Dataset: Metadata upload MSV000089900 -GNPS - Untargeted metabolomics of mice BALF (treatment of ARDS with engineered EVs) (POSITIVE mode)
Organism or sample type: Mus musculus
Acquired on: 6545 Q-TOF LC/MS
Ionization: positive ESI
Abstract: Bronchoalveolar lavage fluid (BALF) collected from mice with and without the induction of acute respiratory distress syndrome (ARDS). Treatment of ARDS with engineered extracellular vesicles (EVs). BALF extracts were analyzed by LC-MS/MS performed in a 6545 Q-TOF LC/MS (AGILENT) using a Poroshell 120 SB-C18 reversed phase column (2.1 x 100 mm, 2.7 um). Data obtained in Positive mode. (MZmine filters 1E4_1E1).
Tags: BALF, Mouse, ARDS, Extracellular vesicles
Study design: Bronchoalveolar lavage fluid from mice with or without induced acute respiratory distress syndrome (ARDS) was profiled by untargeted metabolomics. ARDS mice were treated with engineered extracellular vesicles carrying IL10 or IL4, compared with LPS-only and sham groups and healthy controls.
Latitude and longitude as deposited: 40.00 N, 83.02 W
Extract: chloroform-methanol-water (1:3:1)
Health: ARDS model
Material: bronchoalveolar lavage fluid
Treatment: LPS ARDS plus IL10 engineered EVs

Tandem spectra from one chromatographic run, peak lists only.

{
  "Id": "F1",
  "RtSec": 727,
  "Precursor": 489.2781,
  "masses": [177.109, 243.152, 310.188, 321.843, 355.213, 451.192, 474.918, 483.958, 489.277],
  "heights": [31, 6, 7, 10, 5, 6, 5, 7, 1000]
}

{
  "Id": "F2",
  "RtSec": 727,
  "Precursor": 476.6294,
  "masses": [73.065, 89.060, 117.092, 133.087, 146.095, 155.098, 177.113, 199.127, 221.140, 243.151, 265.166, 287.180, 294.851, 309.192, 353.220, 353.721, 459.283, 470.960],
  "heights": [84, 564, 148, 463, 84, 112, 392, 524, 641, 907, 1000, 149, 109, 222, 294, 122, 117, 109]
}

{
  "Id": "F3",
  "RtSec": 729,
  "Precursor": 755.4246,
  "masses": [117.067, 177.110, 187.094, 562.650, 584.930, 715.263, 715.755, 725.423, 725.934, 728.020, 747.434, 749.459, 752.130, 753.622, 755.424],
  "heights": [7, 6, 10, 18, 8, 12, 18, 12, 11, 18, 11, 6, 17, 20, 1000]
}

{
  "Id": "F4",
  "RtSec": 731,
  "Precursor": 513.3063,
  "masses": [73.064, 89.059, 133.086, 155.105, 166.090, 177.112, 210.116, 232.133, 287.180, 301.840, 345.867, 506.289, 507.002, 513.306],
  "heights": [9, 7, 7, 7, 6, 6, 5, 5, 12, 6, 6, 7, 6, 1000]
}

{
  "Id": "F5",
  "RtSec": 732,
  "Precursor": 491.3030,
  "masses": [89.062, 133.087, 177.114, 199.127, 221.140, 243.154, 265.167, 287.180, 353.237, 441.273, 491.304],
  "heights": [20, 28, 19, 20, 27, 30, 17, 14, 5, 6, 1000]
}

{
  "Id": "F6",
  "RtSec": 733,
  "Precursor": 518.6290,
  "masses": [89.058, 219.108, 221.135, 233.785, 277.817, 395.282, 466.490, 476.312, 498.959, 518.629],
  "heights": [14, 8, 5, 20, 9, 10, 6, 6, 12, 1000]
}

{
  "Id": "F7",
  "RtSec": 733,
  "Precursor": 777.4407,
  "masses": [177.113, 276.159, 563.983, 712.863, 747.439, 747.957, 748.442, 751.209, 766.404, 775.309, 775.541, 777.436],
  "heights": [9, 15, 7, 8, 20, 9, 8, 17, 17, 17, 17, 1000]
}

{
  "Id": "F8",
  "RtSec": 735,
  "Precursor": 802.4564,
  "masses": [195.064, 781.771, 791.665, 800.593, 802.458],
  "heights": [5, 6, 5, 7, 1000]
}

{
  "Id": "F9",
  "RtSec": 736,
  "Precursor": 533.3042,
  "masses": [133.087, 178.115, 233.790, 263.139, 271.132, 513.300, 513.978, 518.628, 526.942, 533.304],
  "heights": [11, 7, 18, 6, 6, 13, 6, 13, 10, 1000]
}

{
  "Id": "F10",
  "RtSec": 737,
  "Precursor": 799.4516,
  "masses": [89.061, 133.087, 166.090, 188.106, 262.137, 696.700, 744.396, 745.535, 746.440, 769.446, 769.967, 770.446, 771.562, 794.375, 795.511, 799.451],
  "heights": [26, 16, 10, 11, 10, 20, 6, 5, 11, 17, 5, 8, 19, 19, 19, 1000]
}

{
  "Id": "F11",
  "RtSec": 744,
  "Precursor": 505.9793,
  "masses": [102.069, 133.085, 221.141, 243.153, 266.170, 287.186, 309.199, 375.229, 397.244, 419.256, 432.269, 441.152, 441.282, 441.772, 451.106, 462.274, 485.959, 505.978],
  "heights": [23, 39, 38, 24, 7, 10, 18, 27, 26, 13, 15, 9, 21, 16, 20, 40, 26, 1000]
}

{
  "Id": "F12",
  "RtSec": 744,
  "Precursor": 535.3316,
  "masses": [89.060, 124.081, 133.087, 177.114, 199.128, 221.138, 243.153, 265.168, 287.180, 353.218, 375.234, 397.246, 419.251, 441.270, 463.284, 535.330],
  "heights": [11, 6, 13, 24, 11, 18, 27, 29, 11, 11, 7, 6, 5, 7, 6, 1000]
}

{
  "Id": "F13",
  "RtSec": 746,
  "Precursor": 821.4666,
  "masses": [89.063, 133.086, 768.002, 779.820, 797.131, 806.610, 808.644, 808.802, 813.457, 817.806, 817.950, 818.335, 818.593, 819.017, 819.100, 819.225, 819.363, 821.464],
  "heights": [19, 10, 18, 33, 10, 31, 26, 35, 13, 32, 10, 38, 32, 31, 28, 31, 12, 1000]
}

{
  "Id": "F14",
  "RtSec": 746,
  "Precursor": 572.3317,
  "masses": [89.060, 133.086, 155.099, 177.112, 232.131, 243.152, 257.818, 345.870, 536.985, 542.657, 557.980, 572.339],
  "heights": [17, 26, 8, 22, 9, 7, 10, 7, 10, 9, 9, 1000]
}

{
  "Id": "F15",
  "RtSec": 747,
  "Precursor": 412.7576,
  "masses": [58.042, 89.061, 124.080, 133.085, 155.097, 168.110, 177.114, 199.127, 206.798, 221.140, 243.154, 265.170, 279.840, 280.178, 294.855, 309.196, 323.867, 412.758],
  "heights": [24, 67, 24, 33, 47, 36, 99, 45, 25, 98, 132, 54, 29, 26, 30, 76, 47, 1000]
}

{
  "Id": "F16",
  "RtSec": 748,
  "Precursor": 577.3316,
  "masses": [133.087, 195.100, 219.111, 232.125, 250.145, 490.249, 527.300, 547.984, 548.677, 557.324, 557.666, 558.002, 560.905, 575.671, 577.331],
  "heights": [13, 7, 17, 18, 12, 11, 10, 7, 14, 7, 9, 21, 10, 10, 1000]
}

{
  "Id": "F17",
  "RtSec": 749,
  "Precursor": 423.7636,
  "masses": [89.060, 133.086, 146.094, 177.113, 199.127, 221.139, 243.153, 250.824, 265.169, 294.852, 295.182, 309.194, 323.871, 337.179, 353.212, 353.234, 409.820, 423.763],
  "heights": [18, 31, 9, 35, 29, 60, 37, 18, 34, 15, 12, 17, 22, 9, 13, 10, 12, 1000]
}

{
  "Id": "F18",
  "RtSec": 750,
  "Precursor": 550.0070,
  "masses": [89.059, 124.080, 133.087, 177.115, 221.139, 243.152, 265.166, 287.176, 287.682, 331.207, 375.229, 397.242, 419.758, 485.821, 507.322, 507.814, 550.008],
  "heights": [20, 6, 13, 11, 15, 20, 16, 15, 5, 9, 7, 7, 8, 5, 6, 5, 1000]
}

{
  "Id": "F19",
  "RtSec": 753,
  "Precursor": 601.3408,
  "masses": [89.059, 133.091, 161.116, 177.111, 199.100, 258.126, 265.162, 419.224, 479.230, 518.443, 551.327, 583.349, 584.226, 594.003, 595.011, 597.331, 601.344],
  "heights": [10, 6, 9, 9, 11, 6, 6, 8, 8, 7, 10, 7, 10, 10, 6, 11, 1000]
}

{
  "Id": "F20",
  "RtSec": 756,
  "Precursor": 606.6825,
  "masses": [133.086, 144.075, 175.100, 219.115, 221.105, 265.169, 295.690, 306.151, 381.209, 541.975, 586.694, 587.017, 587.346, 587.688, 592.011, 596.727, 606.681],
  "heights": [29, 10, 10, 19, 11, 9, 13, 7, 14, 9, 28, 21, 14, 6, 12, 13, 1000]
}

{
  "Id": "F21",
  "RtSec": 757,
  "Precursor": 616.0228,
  "masses": [73.064, 87.041, 89.059, 133.086, 223.152, 243.158, 257.134, 287.174, 375.233, 419.258, 557.666, 601.687, 608.657, 609.688, 616.028],
  "heights": [6, 5, 6, 18, 5, 9, 5, 20, 10, 6, 8, 8, 11, 7, 1000]
}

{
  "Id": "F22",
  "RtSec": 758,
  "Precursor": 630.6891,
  "masses": [155.069, 276.152, 616.338, 624.347, 630.691],
  "heights": [11, 7, 7, 9, 1000]
}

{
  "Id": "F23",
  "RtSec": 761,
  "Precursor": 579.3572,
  "masses": [69.034, 89.060, 102.068, 124.084, 168.110, 177.113, 199.122, 221.140, 264.158, 287.185, 323.866, 371.234, 375.727, 419.257, 463.287, 485.296, 507.313, 579.357],
  "heights": [15, 54, 19, 16, 17, 14, 39, 33, 15, 36, 19, 13, 17, 18, 24, 16, 14, 1000]
}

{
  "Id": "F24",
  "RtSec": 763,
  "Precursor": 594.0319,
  "masses": [89.060, 155.101, 175.100, 177.116, 199.125, 221.139, 243.152, 265.166, 287.181, 308.188, 309.191, 397.744, 419.752, 449.955, 463.280, 530.324, 558.673, 594.034],
  "heights": [20, 47, 18, 29, 23, 57, 24, 21, 27, 19, 13, 17, 15, 14, 22, 16, 14, 1000]
}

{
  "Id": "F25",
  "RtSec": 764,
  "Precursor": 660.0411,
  "masses": [221.106, 578.244, 610.249, 643.359, 645.349, 645.695, 648.570, 652.686, 652.735, 656.067, 658.396, 660.041],
  "heights": [7, 7, 12, 9, 7, 8, 12, 11, 8, 11, 12, 1000]
}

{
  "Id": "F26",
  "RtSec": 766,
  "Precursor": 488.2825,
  "masses": [102.068, 219.107, 221.139, 263.139, 275.149, 275.792, 285.153, 292.824, 336.847, 473.287, 473.532, 478.798, 483.537, 484.021, 484.291, 484.542, 484.788, 488.282],
  "heights": [24, 18, 38, 24, 21, 21, 23, 25, 23, 23, 22, 22, 18, 22, 90, 55, 21, 1000]
}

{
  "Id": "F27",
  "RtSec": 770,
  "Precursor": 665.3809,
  "masses": [89.059, 542.305, 586.806, 610.649, 611.785, 646.044, 646.113, 652.836, 656.300, 658.164, 659.100, 659.330, 661.226, 661.705, 662.642, 663.172, 663.429, 665.381],
  "heights": [30, 27, 29, 26, 27, 40, 26, 27, 27, 27, 26, 26, 28, 27, 27, 27, 27, 1000]
}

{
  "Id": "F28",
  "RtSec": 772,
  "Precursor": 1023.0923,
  "masses": [1022.474, 1022.588, 1022.864, 1023.002, 1023.092, 1023.241, 1023.377, 1023.483],
  "heights": [10, 809, 9, 9, 1000, 69, 12, 5]
}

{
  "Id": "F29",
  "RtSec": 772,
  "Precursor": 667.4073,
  "masses": [133.087, 144.076, 155.101, 177.112, 199.127, 243.153, 276.159, 353.222, 419.263, 529.323, 529.824, 544.304, 551.334, 573.349, 593.783, 654.240, 661.731, 667.405],
  "heights": [63, 8, 8, 10, 11, 25, 11, 8, 11, 9, 8, 9, 10, 15, 15, 16, 14, 1000]
}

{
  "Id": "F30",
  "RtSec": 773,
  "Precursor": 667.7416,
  "masses": [89.063, 124.083, 133.085, 155.100, 175.097, 188.089, 199.126, 221.140, 223.156, 232.129, 243.152, 265.179, 544.338, 558.998, 591.769, 595.369, 648.385, 667.741],
  "heights": [19, 16, 33, 12, 19, 14, 15, 31, 9, 17, 23, 13, 12, 15, 17, 10, 10, 1000]
}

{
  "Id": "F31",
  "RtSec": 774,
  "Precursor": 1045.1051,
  "masses": [1044.604, 1044.846, 1044.985, 1045.105, 1045.302, 1045.380, 1045.432, 1045.469],
  "heights": [730, 13, 7, 1000, 21, 15, 9, 9]
}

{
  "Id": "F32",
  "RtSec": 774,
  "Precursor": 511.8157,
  "masses": [124.081, 133.085, 177.111, 190.123, 200.125, 221.140, 243.150, 265.166, 279.841, 287.178, 288.182, 309.193, 353.220, 383.239, 411.917, 455.948, 500.810, 511.814],
  "heights": [15, 47, 27, 16, 16, 26, 21, 30, 16, 22, 16, 39, 23, 16, 15, 33, 15, 1000]
}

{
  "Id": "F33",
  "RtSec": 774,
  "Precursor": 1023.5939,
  "masses": [1022.592, 1022.770, 1022.907, 1023.091, 1023.446, 1023.592, 1023.745, 1023.844, 1023.996],
  "heights": [9, 10, 13, 1000, 19, 689, 34, 15, 6]
}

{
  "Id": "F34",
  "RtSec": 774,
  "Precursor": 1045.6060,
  "masses": [951.294, 1045.605],
  "heights": [8, 1000]
}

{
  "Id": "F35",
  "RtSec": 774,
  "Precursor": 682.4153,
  "masses": [89.059, 95.122, 133.085, 175.098, 199.127, 210.114, 221.142, 235.797, 243.151, 265.162, 287.687, 365.211, 367.873, 397.740, 571.952, 662.521, 680.428, 682.415],
  "heights": [14, 12, 15, 8, 19, 13, 39, 11, 19, 12, 14, 9, 9, 11, 16, 8, 15, 1000]
}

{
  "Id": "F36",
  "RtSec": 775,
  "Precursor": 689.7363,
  "masses": [73.065, 177.110, 232.132, 243.154, 276.159, 393.211, 439.259, 441.276, 617.861, 654.052, 655.854, 682.147, 684.357, 685.632, 687.040, 687.083, 687.669, 689.734],
  "heights": [6, 7, 16, 11, 13, 5, 6, 5, 7, 7, 10, 15, 11, 15, 15, 9, 15, 1000]
}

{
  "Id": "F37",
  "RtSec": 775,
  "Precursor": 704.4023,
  "masses": [89.061, 194.958, 587.073, 599.326, 698.425, 699.843, 702.679, 702.751, 704.404],
  "heights": [16, 8, 9, 8, 5, 14, 14, 5, 1000]
}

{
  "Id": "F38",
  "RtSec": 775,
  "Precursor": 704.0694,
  "masses": [117.092, 133.083, 151.093, 188.107, 645.328, 655.518, 670.016, 682.712, 691.200, 693.643, 698.202, 699.255, 701.770, 702.431, 704.070],
  "heights": [6, 6, 6, 9, 7, 6, 16, 9, 7, 8, 15, 15, 16, 15, 1000]
}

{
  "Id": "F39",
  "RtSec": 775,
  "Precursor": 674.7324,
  "masses": [89.058, 133.087, 188.105, 210.118, 221.135, 232.126, 254.142, 566.333, 593.665, 648.477, 650.538, 650.644, 661.029, 671.636, 671.747, 672.722, 672.994, 674.732],
  "heights": [26, 26, 21, 14, 18, 12, 10, 12, 19, 18, 20, 18, 10, 19, 11, 19, 19, 1000]
}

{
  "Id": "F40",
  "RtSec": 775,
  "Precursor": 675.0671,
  "masses": [133.088, 155.103, 177.115, 208.123, 221.138, 243.148, 562.324, 596.866, 601.345, 606.566, 639.379, 650.385, 664.444, 668.298, 671.416, 672.613, 673.500, 675.064],
  "heights": [39, 16, 10, 24, 18, 13, 10, 11, 10, 9, 22, 11, 16, 8, 8, 23, 20, 1000]
}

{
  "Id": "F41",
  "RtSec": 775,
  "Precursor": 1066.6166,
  "masses": [863.502, 1025.892, 1044.515, 1058.672, 1065.096, 1066.617],
  "heights": [6, 13, 8, 11, 14, 1000]
}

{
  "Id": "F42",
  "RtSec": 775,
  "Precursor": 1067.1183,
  "masses": [858.051, 1053.751, 1065.571, 1067.118],
  "heights": [5, 12, 11, 1000]
}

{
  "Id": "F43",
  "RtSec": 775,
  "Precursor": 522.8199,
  "masses": [89.059, 117.089, 133.088, 199.129, 221.139, 243.150, 244.161, 265.165, 294.853, 309.188, 470.665, 474.522, 485.297, 500.320, 508.301, 517.812, 518.315, 522.820],
  "heights": [20, 14, 30, 15, 29, 32, 13, 35, 22, 25, 13, 13, 15, 15, 13, 29, 13, 1000]
}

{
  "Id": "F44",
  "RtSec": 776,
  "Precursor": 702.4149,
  "masses": [222.120, 232.130, 265.145, 287.146, 437.239, 521.815, 613.266, 682.062, 682.394, 684.573, 687.372, 688.753, 690.056, 696.832, 698.464, 699.578, 700.451, 702.415],
  "heights": [8, 10, 10, 8, 9, 12, 9, 18, 7, 9, 7, 6, 8, 20, 20, 20, 9, 1000]
}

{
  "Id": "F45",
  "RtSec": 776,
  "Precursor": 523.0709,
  "masses": [89.060, 117.091, 124.084, 133.085, 155.100, 177.112, 199.128, 221.139, 243.152, 265.168, 279.841, 287.178, 309.193, 328.189, 353.217, 441.766, 455.947, 523.073],
  "heights": [18, 16, 31, 27, 16, 27, 29, 21, 27, 26, 14, 11, 19, 11, 18, 11, 13, 1000]
}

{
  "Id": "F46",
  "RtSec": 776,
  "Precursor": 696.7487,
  "masses": [89.059, 124.080, 133.087, 161.121, 166.093, 220.072, 221.142, 232.129, 265.171, 276.157, 311.185, 419.257, 529.330, 650.203, 682.400, 693.681, 694.881, 696.751],
  "heights": [25, 11, 16, 10, 11, 12, 23, 13, 13, 13, 15, 23, 11, 17, 13, 26, 17, 1000]
}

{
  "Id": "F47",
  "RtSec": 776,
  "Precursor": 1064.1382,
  "masses": [221.140, 531.235, 1004.962, 1023.113, 1055.915, 1058.864, 1064.140],
  "heights": [9, 7, 11, 14, 9, 14, 1000]
}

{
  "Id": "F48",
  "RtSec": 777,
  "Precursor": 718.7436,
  "masses": [89.060, 310.183, 435.217, 619.283, 661.622, 700.220, 704.056, 711.396, 711.664, 712.411, 714.194, 714.751, 715.225, 716.467, 716.586, 716.988, 717.106, 718.743],
  "heights": [15, 8, 13, 12, 11, 15, 21, 19, 15, 12, 15, 15, 10, 31, 17, 30, 17, 1000]
}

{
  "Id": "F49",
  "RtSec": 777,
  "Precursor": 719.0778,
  "masses": [166.107, 591.925, 656.320, 681.014, 703.625, 709.807, 714.169, 715.724, 717.567, 719.077],
  "heights": [10, 7, 6, 15, 6, 15, 15, 15, 9, 1000]
}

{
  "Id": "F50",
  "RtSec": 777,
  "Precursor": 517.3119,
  "masses": [80.057, 89.060, 124.082, 133.083, 199.126, 221.139, 257.817, 316.855, 323.873, 331.196, 345.864, 395.213, 413.728, 498.534, 512.058, 512.316, 512.572, 517.311],
  "heights": [17, 28, 16, 20, 44, 35, 17, 20, 19, 31, 14, 15, 20, 14, 16, 40, 19, 1000]
}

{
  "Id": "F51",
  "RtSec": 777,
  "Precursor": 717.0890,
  "masses": [166.089, 254.134, 319.176, 323.849, 353.185, 685.913, 696.743, 697.070, 708.885, 711.411, 711.736, 712.485, 713.406, 714.570, 714.681, 714.837, 715.085, 717.089],
  "heights": [10, 10, 11, 16, 16, 21, 15, 17, 20, 26, 18, 21, 22, 21, 15, 17, 31, 1000]
}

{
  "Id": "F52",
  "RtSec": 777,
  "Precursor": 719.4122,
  "masses": [177.111, 289.174, 627.477, 637.940, 704.065, 704.718, 706.451, 714.800, 715.178, 715.307, 716.509, 716.588, 717.178, 717.705, 719.412],
  "heights": [9, 19, 11, 15, 12, 13, 19, 19, 11, 19, 9, 29, 20, 23, 1000]
}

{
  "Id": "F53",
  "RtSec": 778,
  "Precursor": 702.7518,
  "masses": [133.083, 149.092, 177.114, 276.156, 309.194, 444.295, 539.341, 595.044, 618.069, 682.384, 682.800, 683.062, 691.962, 696.746, 697.065, 697.700, 697.829, 702.751],
  "heights": [22, 12, 12, 22, 13, 8, 7, 13, 21, 8, 15, 19, 21, 41, 23, 14, 20, 1000]
}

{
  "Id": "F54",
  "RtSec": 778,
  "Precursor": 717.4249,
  "masses": [73.064, 124.083, 177.115, 441.250, 599.157, 641.955, 692.590, 696.741, 697.742, 702.035, 708.760, 711.406, 711.744, 714.648, 714.754, 715.087, 715.860, 717.425],
  "heights": [23, 12, 14, 13, 21, 21, 21, 27, 35, 15, 22, 12, 27, 15, 22, 21, 22, 1000]
}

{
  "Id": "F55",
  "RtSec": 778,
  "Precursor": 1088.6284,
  "masses": [1083.210, 1084.730, 1086.382, 1088.627],
  "heights": [6, 6, 14, 1000]
}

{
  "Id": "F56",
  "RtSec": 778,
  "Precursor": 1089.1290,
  "masses": [817.261, 1078.974, 1086.286, 1089.129],
  "heights": [5, 13, 13, 1000]
}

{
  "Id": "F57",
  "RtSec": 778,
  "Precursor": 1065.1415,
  "masses": [59.050, 759.435, 921.531, 1053.761, 1054.429, 1056.119, 1060.468, 1060.675, 1060.782, 1065.140],
  "heights": [12, 7, 8, 22, 23, 11, 18, 10, 8, 1000]
}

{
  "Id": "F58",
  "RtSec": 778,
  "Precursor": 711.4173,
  "masses": [111.070, 131.071, 133.081, 139.074, 166.090, 169.073, 309.173, 515.827, 529.330, 588.343, 690.383, 696.702, 702.305, 705.442, 708.090, 708.986, 709.447, 711.421],
  "heights": [16, 15, 15, 11, 9, 11, 16, 9, 11, 15, 17, 20, 20, 9, 9, 22, 40, 1000]
}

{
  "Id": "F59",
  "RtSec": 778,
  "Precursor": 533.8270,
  "masses": [89.059, 117.091, 177.114, 221.139, 243.153, 265.168, 309.193, 309.214, 353.215, 397.243, 412.252, 441.278, 463.267, 496.804, 499.968, 503.312, 529.324, 533.827],
  "heights": [27, 16, 23, 55, 27, 23, 21, 20, 22, 16, 22, 16, 15, 15, 23, 15, 16, 1000]
}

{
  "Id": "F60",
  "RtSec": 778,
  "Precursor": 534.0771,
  "masses": [89.062, 124.077, 133.086, 177.112, 199.126, 221.141, 243.149, 265.169, 276.154, 287.174, 309.189, 309.856, 323.868, 343.871, 456.279, 456.692, 522.037, 534.077],
  "heights": [33, 11, 62, 44, 46, 60, 20, 73, 16, 14, 30, 16, 18, 12, 12, 16, 15, 1000]
}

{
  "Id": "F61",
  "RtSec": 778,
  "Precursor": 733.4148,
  "masses": [133.086, 408.890, 680.391, 698.256, 721.268, 723.390, 724.506, 726.394, 730.571, 731.067, 733.418],
  "heights": [9, 6, 6, 10, 13, 13, 13, 9, 13, 13, 1000]
}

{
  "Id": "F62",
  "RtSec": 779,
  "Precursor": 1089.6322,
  "masses": [999.553, 1084.188, 1084.309, 1087.528, 1089.632],
  "heights": [10, 10, 6, 20, 1000]
}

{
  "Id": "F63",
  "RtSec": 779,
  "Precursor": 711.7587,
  "masses": [87.043, 113.059, 133.087, 168.107, 177.113, 221.139, 265.157, 276.157, 397.747, 529.318, 650.699, 691.414, 704.655, 707.827, 708.195, 708.742, 710.193, 711.761],
  "heights": [14, 12, 37, 36, 17, 18, 11, 16, 16, 11, 18, 13, 14, 22, 20, 33, 19, 1000]
}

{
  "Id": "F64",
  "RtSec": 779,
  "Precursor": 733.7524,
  "masses": [320.683, 475.363, 483.232, 581.696, 643.155, 682.490, 718.962, 727.551, 729.874, 731.827, 732.082, 733.752],
  "heights": [8, 5, 6, 11, 8, 15, 7, 15, 15, 6, 15, 1000]
}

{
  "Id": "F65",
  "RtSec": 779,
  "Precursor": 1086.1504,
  "masses": [1051.643, 1063.063, 1074.768, 1081.518, 1084.520, 1086.150],
  "heights": [17, 6, 15, 17, 19, 1000]
}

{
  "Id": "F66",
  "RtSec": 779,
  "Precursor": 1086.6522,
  "masses": [87.045, 177.117, 232.122, 997.954, 1078.653, 1081.357, 1082.570, 1082.718, 1086.654],
  "heights": [13, 7, 10, 14, 6, 11, 14, 10, 1000]
}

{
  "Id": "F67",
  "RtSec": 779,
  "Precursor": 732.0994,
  "masses": [73.064, 133.087, 232.127, 276.159, 361.192, 475.287, 485.281, 524.690, 666.150, 672.075, 683.975, 686.300, 711.428, 722.450, 726.353, 727.272, 730.061, 732.099],
  "heights": [13, 5, 7, 15, 7, 8, 8, 16, 6, 16, 7, 9, 7, 16, 7, 16, 13, 1000]
}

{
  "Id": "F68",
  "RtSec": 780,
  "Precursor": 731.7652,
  "masses": [177.120, 287.684, 642.875, 674.242, 679.308, 693.888, 711.440, 712.069, 719.075, 723.486, 726.476, 726.811, 728.194, 728.697, 728.968, 729.173, 729.550, 731.764],
  "heights": [9, 22, 19, 22, 22, 10, 13, 16, 16, 23, 21, 22, 16, 23, 18, 18, 22, 1000]
}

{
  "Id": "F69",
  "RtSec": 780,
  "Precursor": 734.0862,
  "masses": [403.250, 530.287, 569.669, 640.838, 645.920, 659.395, 704.324, 706.217, 718.748, 719.077, 727.060, 729.250, 730.730, 731.384, 731.440, 731.652, 732.442, 734.088],
  "heights": [7, 9, 15, 16, 11, 10, 16, 16, 10, 9, 10, 16, 16, 25, 21, 16, 16, 1000]
}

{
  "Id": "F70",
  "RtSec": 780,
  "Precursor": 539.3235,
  "masses": [89.061, 134.091, 177.111, 188.103, 199.095, 221.141, 265.163, 287.175, 302.184, 309.189, 309.859, 375.220, 397.239, 527.292, 528.301, 534.078, 535.994, 539.323],
  "heights": [26, 17, 15, 21, 15, 45, 20, 15, 15, 16, 21, 16, 20, 19, 21, 26, 18, 1000]
}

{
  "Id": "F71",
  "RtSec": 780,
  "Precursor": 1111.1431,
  "masses": [758.795, 845.077, 1087.025, 1108.102, 1109.377, 1111.143],
  "heights": [5, 8, 6, 14, 8, 1000]
}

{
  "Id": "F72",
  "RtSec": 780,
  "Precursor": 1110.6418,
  "masses": [814.268, 840.701, 1107.921, 1108.017, 1108.056, 1110.641],
  "heights": [6, 8, 9, 6, 5, 1000]
}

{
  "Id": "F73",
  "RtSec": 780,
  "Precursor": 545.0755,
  "masses": [89.060, 117.089, 133.087, 146.096, 177.112, 221.140, 243.153, 265.164, 353.214, 389.232, 411.918, 419.252, 485.866, 500.312, 533.562, 534.331, 539.805, 545.079],
  "heights": [33, 14, 30, 13, 29, 34, 20, 17, 20, 15, 20, 13, 13, 14, 13, 16, 15, 1000]
}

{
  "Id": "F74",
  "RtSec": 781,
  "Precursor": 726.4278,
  "masses": [117.091, 133.086, 134.087, 157.089, 199.127, 309.191, 419.759, 455.654, 558.664, 644.367, 670.509, 710.383, 711.676, 720.737, 723.702, 724.257, 724.726, 726.431],
  "heights": [20, 18, 16, 19, 22, 18, 16, 16, 15, 23, 21, 25, 22, 18, 23, 23, 23, 1000]
}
